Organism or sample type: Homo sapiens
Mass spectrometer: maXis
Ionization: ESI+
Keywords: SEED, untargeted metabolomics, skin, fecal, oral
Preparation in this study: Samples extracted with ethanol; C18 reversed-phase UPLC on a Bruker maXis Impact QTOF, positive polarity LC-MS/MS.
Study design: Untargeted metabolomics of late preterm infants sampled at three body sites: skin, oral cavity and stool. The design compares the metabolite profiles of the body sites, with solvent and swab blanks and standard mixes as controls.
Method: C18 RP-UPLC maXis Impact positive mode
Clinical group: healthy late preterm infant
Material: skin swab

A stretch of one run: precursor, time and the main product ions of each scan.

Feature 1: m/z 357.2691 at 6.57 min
strong (>30%): 105.036 163.079 357.268
medium (5-30%): 164.083
weak (<5%): 95.051 106.039 149.063 179.003 355.292

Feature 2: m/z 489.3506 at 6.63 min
strong (>30%): 489.347
medium (5-30%): 105.034 119.087 163.080 215.028 285.066 437.200 486.286 487.332

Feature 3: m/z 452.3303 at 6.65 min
strong (>30%): 155.073 163.138
medium (5-30%): 89.062 105.037 107.073 111.046 145.125 149.060 156.075 157.087 173.086 215.027 255.162 295.076 317.206 449.264

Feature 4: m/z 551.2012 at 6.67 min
strong (>30%): 149.063
medium (5-30%): 105.036 150.066 193.091

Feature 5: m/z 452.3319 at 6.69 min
strong (>30%): 105.037 145.127 149.066 155.073 163.136 179.009 215.024 217.108 255.167 317.202 331.162
medium (5-30%): 157.087 173.088 295.076

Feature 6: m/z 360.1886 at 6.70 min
strong (>30%): 105.037 163.079
medium (5-30%): 106.039 164.083 197.017 215.028
weak (<5%): 160.995 179.006

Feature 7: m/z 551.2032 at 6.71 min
strong (>30%): 149.063
medium (5-30%): 105.036 150.066 163.079 193.088 333.103
weak (<5%): 362.141 548.381

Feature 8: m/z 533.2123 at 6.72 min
strong (>30%): 105.036 163.079 301.115 362.135 399.120 503.149 521.159
medium (5-30%): 106.040 164.083 179.006 197.017 215.028 363.138 381.110 400.125 504.153 505.152 522.162

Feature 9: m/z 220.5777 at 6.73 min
strong (>30%): 105.037 179.005 197.017 215.028
medium (5-30%): 77.041 95.051 106.042 117.004 150.989 160.994 169.000
weak (<5%): 151.991 166.000 198.022 209.033 212.990 216.026

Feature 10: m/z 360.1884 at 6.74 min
strong (>30%): 105.037 163.079
medium (5-30%): 106.040 164.082 197.016 215.027
weak (<5%): 179.007

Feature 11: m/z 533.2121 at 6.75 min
strong (>30%): 105.036 163.079 301.116 362.136 399.121 503.149 521.160
medium (5-30%): 106.040 164.083 179.006 197.017 215.028 363.139 381.110 400.124 504.153 505.154 522.163

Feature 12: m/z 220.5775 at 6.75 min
strong (>30%): 105.038 179.005 197.017 215.028
medium (5-30%): 77.041 95.051 106.040 117.005 150.987 160.996 163.077 168.997 198.023 203.146 212.985
weak (<5%): 151.987

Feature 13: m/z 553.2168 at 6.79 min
strong (>30%): 149.063 553.217
medium (5-30%): 105.036 333.100 431.177
weak (<5%): 99.083 150.066 163.079 193.091 233.081 293.216 334.104 432.183 503.148 551.316 551.364

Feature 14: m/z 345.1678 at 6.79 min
strong (>30%): 105.037 163.079
medium (5-30%): 106.040 164.082

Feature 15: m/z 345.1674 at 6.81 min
strong (>30%): 105.036 163.079
medium (5-30%): 106.040 164.082

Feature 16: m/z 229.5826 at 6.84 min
strong (>30%): 105.038 179.005 197.016 215.027
medium (5-30%): 95.052 106.041 160.994 163.079 198.020
weak (<5%): 128.951 180.003 216.035

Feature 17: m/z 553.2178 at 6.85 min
strong (>30%): 551.334 551.670 553.215
medium (5-30%): 105.037 133.091 149.062 247.212 333.103 431.178 432.183 549.993 550.340
weak (<5%): 89.062 121.070 147.083 177.120 451.236 551.237

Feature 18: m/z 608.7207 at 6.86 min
strong (>30%): 89.063 133.089 144.081 166.093 177.117 247.213 267.166 407.212 451.243 495.269 605.435 606.441
medium (5-30%): 102.071 121.069 124.084 146.096 221.147 291.239

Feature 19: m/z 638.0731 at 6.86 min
strong (>30%): 133.090 144.078 177.117 247.210 337.212 355.224 365.143 451.237 495.265
medium (5-30%): 89.062 102.071 146.098 165.095 166.094 210.120 319.205 338.216 407.215

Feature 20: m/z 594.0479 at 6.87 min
strong (>30%): 89.062 121.068 133.089 144.081 166.094 177.118 247.213 291.241 407.215 451.240 495.264
medium (5-30%): 102.072 165.094 188.107 221.142 232.131 363.189 452.241

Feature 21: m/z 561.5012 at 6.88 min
strong (>30%): 121.068 133.090 561.498
medium (5-30%): 80.057 89.063 124.083 147.084 165.095 177.116 247.209 291.238 307.268 407.215 419.398 451.241 495.268 543.491 559.396

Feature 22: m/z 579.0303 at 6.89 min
strong (>30%): 89.063 121.067 133.089 144.080 147.084 177.118 247.211 291.240 407.214 451.242 495.269
medium (5-30%): 102.070 124.083 166.094 221.143 363.188 365.146 366.146

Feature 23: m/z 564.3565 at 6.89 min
strong (>30%): 121.067 133.089 561.408 561.501 562.413 562.501
medium (5-30%): 89.062 102.070 144.081 166.094 177.116 221.145 247.212 291.235 407.213 451.242 495.267 543.490

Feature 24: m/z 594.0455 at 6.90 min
strong (>30%): 89.063 133.089 166.095 177.116 247.212 407.213 451.242 495.272
medium (5-30%): 121.068 144.080 147.085 163.081 165.094 188.107 291.238 292.242 363.189 592.355

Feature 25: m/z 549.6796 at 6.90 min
strong (>30%): 89.063 121.068 133.089 144.080 177.116 247.210 407.214 451.242 495.270
medium (5-30%): 147.080 165.097 166.093 221.142 248.216 291.238 363.180 463.261 547.376

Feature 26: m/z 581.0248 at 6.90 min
strong (>30%): 578.680 579.015 581.020
medium (5-30%): 89.063 121.068 133.090 144.080 177.116 242.289 247.213 407.211 451.239 495.267 579.348
weak (<5%): 124.084 165.095 166.095 539.299

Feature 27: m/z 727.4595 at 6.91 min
strong (>30%): 727.452
medium (5-30%): 133.090 247.212 724.443 724.946
weak (<5%): 89.063 121.069 124.085 144.080 166.095 177.117 188.109 221.144 291.240 407.215 451.244 495.270 725.453

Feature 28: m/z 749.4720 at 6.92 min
strong (>30%): 749.466
medium (5-30%): 133.089 177.118 746.457 746.960
weak (<5%): 89.063 121.068 124.083 144.080 166.095 188.109 221.145 247.212 291.240 407.215 451.241 495.270 747.473

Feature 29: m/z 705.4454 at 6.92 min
strong (>30%): 365.146 705.439
medium (5-30%): 366.149
weak (<5%): 133.090 163.079

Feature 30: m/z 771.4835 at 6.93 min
strong (>30%): 771.480
medium (5-30%): 133.089 247.213 768.472 768.984
weak (<5%): 89.063 144.082 165.094 166.096 177.118 210.124 221.145 248.216 291.238 407.214 451.242 495.266 769.494

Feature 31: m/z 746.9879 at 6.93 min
strong (>30%): 89.062 133.089 144.081 177.117 247.212 291.239
medium (5-30%): 121.069 124.084 147.085 155.103 165.095 166.095 188.108 221.145 248.215 407.212 451.241 495.270

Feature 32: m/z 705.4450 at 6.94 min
strong (>30%): 365.147 705.442
medium (5-30%): 133.090 366.151 702.431
weak (<5%): 89.063 144.081 166.096 177.117 247.212 291.241 367.153 407.218 451.244 702.935 703.435

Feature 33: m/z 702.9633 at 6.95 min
strong (>30%): 365.147
medium (5-30%): 89.064 121.069 133.090 144.081 166.096 177.118 247.212 291.239 366.149 407.216 451.246
weak (<5%): 102.072 124.085 147.084 165.096 188.109 221.145

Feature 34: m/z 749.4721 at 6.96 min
strong (>30%): 749.470
medium (5-30%): 133.091 177.117 247.212 746.966
weak (<5%): 89.064 121.069 124.085 144.082 147.086 166.096 188.107 291.241 407.216 451.246 495.271 746.456 747.471

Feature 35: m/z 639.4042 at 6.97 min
strong (>30%): 639.401
medium (5-30%): 133.091 636.392 636.895
weak (<5%): 89.063 102.071 121.069 124.085 144.082 165.095 166.095 177.118 247.213 291.241 407.216 451.245 495.272 637.394

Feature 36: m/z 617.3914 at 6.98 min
strong (>30%): 617.387
medium (5-30%): 133.090 540.022 614.379 614.881
weak (<5%): 89.064 121.069 144.082 177.118 247.212 291.240 393.980 451.243 456.001 476.008 478.003 558.033 615.382

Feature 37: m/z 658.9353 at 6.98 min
strong (>30%): 89.064 121.069 133.090 177.117 247.213 291.241 365.148 407.218 451.245
medium (5-30%): 124.083 144.081 147.085 165.097 166.095 188.110 221.145 248.215 495.273

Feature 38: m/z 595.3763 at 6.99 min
strong (>30%): 595.373
medium (5-30%): 133.090 592.364 592.865
weak (<5%): 89.063 121.069 144.082 147.085 165.095 166.094 177.117 247.213 291.241 407.216 451.242 495.271 593.367 593.695

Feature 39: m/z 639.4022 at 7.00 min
strong (>30%): 639.400
medium (5-30%): 636.391 636.891
weak (<5%): 89.063 121.069 124.084 133.090 144.082 147.084 149.100 166.097 177.117 247.212 248.216 291.239 407.215 451.243 637.395

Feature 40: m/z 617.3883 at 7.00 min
strong (>30%): 617.386
medium (5-30%): 133.091 540.021 614.377 614.880
weak (<5%): 89.063 121.068 144.081 177.117 247.212 319.233 393.980 415.983 451.244 456.001 476.008 478.005 558.031

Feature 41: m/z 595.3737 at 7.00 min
strong (>30%): 595.372
medium (5-30%): 592.364 592.863
weak (<5%): 89.063 102.071 121.068 133.089 144.081 147.086 166.096 177.119 247.213 291.241 407.214 451.241 495.270 593.366 593.693

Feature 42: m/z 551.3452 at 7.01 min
strong (>30%): 551.344
medium (5-30%): 133.090 548.337 548.836 549.336
weak (<5%): 89.062 121.070 124.085 144.082 147.085 177.117 247.215 291.239 407.218 451.241 495.271 548.403 549.663

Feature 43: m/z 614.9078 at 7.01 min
strong (>30%): 89.063 121.068 133.090 144.081 177.117 247.212 291.238 319.234 407.218 451.248
medium (5-30%): 124.084 147.085 165.096 166.096 188.108 320.239 337.116 495.272

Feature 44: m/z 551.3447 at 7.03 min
strong (>30%): 551.344
medium (5-30%): 133.091 548.335 548.836 549.336
weak (<5%): 89.064 121.068 144.080 147.087 165.095 177.118 247.212 363.190 407.213 451.238 495.270 539.294 549.661

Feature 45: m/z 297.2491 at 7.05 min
strong (>30%): 95.088 169.163 183.142
medium (5-30%): 81.074 109.104 113.063 121.105 135.120 141.132 153.132 169.126 184.147 251.242 279.238
weak (<5%): 93.074 107.089 123.120 170.165

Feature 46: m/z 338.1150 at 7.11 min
strong (>30%): 338.112
medium (5-30%): 215.028

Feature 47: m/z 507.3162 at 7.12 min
strong (>30%): 89.062 121.069 133.089 177.117 247.215 504.299 504.807 505.311
medium (5-30%): 199.099 251.085 277.095 337.115 371.216 375.207 451.239 495.275 504.351

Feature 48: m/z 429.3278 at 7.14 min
strong (>30%): 429.328
weak (<5%): 251.089 324.332 369.186 427.317

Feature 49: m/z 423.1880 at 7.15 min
strong (>30%): 423.187
medium (5-30%): 301.148 353.209 371.217 420.288 421.295
weak (<5%): 180.992 302.148 335.189 372.224

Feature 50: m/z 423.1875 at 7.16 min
strong (>30%): 420.289 423.187
medium (5-30%): 301.146 302.150 353.210 371.217 421.294
weak (<5%): 335.195 354.216 372.214 419.186

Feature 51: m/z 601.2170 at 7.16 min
strong (>30%): 601.217
medium (5-30%): 233.083 381.103
weak (<5%): 133.091 149.063 177.116 234.087 261.113 262.120 365.144 382.105 383.107 407.200 409.129 479.174 480.182 598.356 599.370

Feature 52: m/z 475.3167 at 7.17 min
strong (>30%): 473.354 475.315
medium (5-30%): 472.306 472.806
weak (<5%): 133.088 155.107 251.088 473.258

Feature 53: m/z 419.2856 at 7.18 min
strong (>30%): 419.285
medium (5-30%): 353.197 371.219
weak (<5%): 105.036 163.077 169.019 293.149 301.145 335.195 372.222

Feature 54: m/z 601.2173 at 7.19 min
strong (>30%): 601.217
medium (5-30%): 233.083 381.102 479.181
weak (<5%): 89.062 105.036 133.089 149.064 163.079 177.117 234.086 261.114 261.228 365.146 382.105 421.140 480.185 599.369

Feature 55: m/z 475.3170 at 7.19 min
strong (>30%): 473.356 475.317
medium (5-30%): 472.306 472.812
weak (<5%): 133.089 144.082 333.198 371.216 381.322 451.294

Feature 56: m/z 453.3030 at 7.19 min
strong (>30%): 450.293 453.303
medium (5-30%): 133.090 371.211 450.792 451.294
weak (<5%): 89.063 147.087 177.114 215.026 277.104

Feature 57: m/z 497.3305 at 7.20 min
strong (>30%): 497.330
medium (5-30%): 494.322 494.820 495.329
weak (<5%): 89.063 124.087 133.091 166.092 177.116 241.222 433.202 472.307

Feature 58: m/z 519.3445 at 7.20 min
strong (>30%): 517.383 519.343
weak (<5%): 89.063 133.089 177.118 251.086 516.335 516.839

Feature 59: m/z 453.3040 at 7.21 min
strong (>30%): 450.296 453.303
medium (5-30%): 450.795 451.298
weak (<5%): 89.062 133.088 205.054 207.056 251.078

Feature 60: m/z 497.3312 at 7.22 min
strong (>30%): 497.331
medium (5-30%): 494.320 494.823 495.324
weak (<5%): 89.061 133.087 144.083 166.093 177.116 333.182 495.822

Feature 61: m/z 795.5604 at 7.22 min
strong (>30%): 795.560
weak (<5%): 133.089 793.541 793.985

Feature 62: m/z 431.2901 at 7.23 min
strong (>30%): 429.328 431.287
medium (5-30%): 428.282 428.781
weak (<5%): 89.065 133.087 149.058 207.057 215.025 233.078 369.187 384.255 407.065

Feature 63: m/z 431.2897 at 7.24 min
strong (>30%): 429.327 431.288
medium (5-30%): 428.280 428.782
weak (<5%): 89.061 133.086 163.031 177.119 197.016 207.056 215.027 233.072 251.089 277.098 278.107

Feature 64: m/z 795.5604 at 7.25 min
strong (>30%): 795.560
weak (<5%): 177.114 793.545

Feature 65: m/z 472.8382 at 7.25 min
strong (>30%): 71.089 133.093 177.117 239.060 251.083 365.158 451.279 471.323

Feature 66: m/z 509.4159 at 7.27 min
strong (>30%): 507.340
medium (5-30%): 89.063 133.090 177.116
weak (<5%): 85.104 333.190

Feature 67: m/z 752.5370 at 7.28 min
strong (>30%): 752.537
weak (<5%): 749.522

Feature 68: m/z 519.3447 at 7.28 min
strong (>30%): 519.342
medium (5-30%): 516.331 516.836 517.333 517.381
weak (<5%): 89.063 102.071 133.088 144.082 375.211 494.324 517.841

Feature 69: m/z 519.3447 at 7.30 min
strong (>30%): 517.382 519.343
medium (5-30%): 516.334 516.835
weak (<5%): 133.087

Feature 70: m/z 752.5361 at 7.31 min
strong (>30%): 751.534 752.537
weak (<5%): 751.370

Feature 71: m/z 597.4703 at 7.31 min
strong (>30%): 89.062 133.089 177.115 233.085 381.102 595.395
medium (5-30%): 71.090 85.105 131.073 134.092 149.066 163.077 178.122 221.143 271.264 415.264 479.174 594.382

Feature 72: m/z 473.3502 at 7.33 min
strong (>30%): 473.355
weak (<5%): 89.063 133.090 144.080 177.116 207.062 251.084 277.104 318.212 333.192 450.294 471.340

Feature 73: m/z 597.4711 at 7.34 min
strong (>30%): 89.063 133.089 177.116
medium (5-30%): 71.089 85.104 111.122 113.134 134.095 149.063 227.244 233.081 318.210 381.100 415.267 479.179 548.370 595.261 595.397

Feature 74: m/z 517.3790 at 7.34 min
strong (>30%): 517.383
weak (<5%): 125.099 133.089 177.114 514.317 514.830 515.378
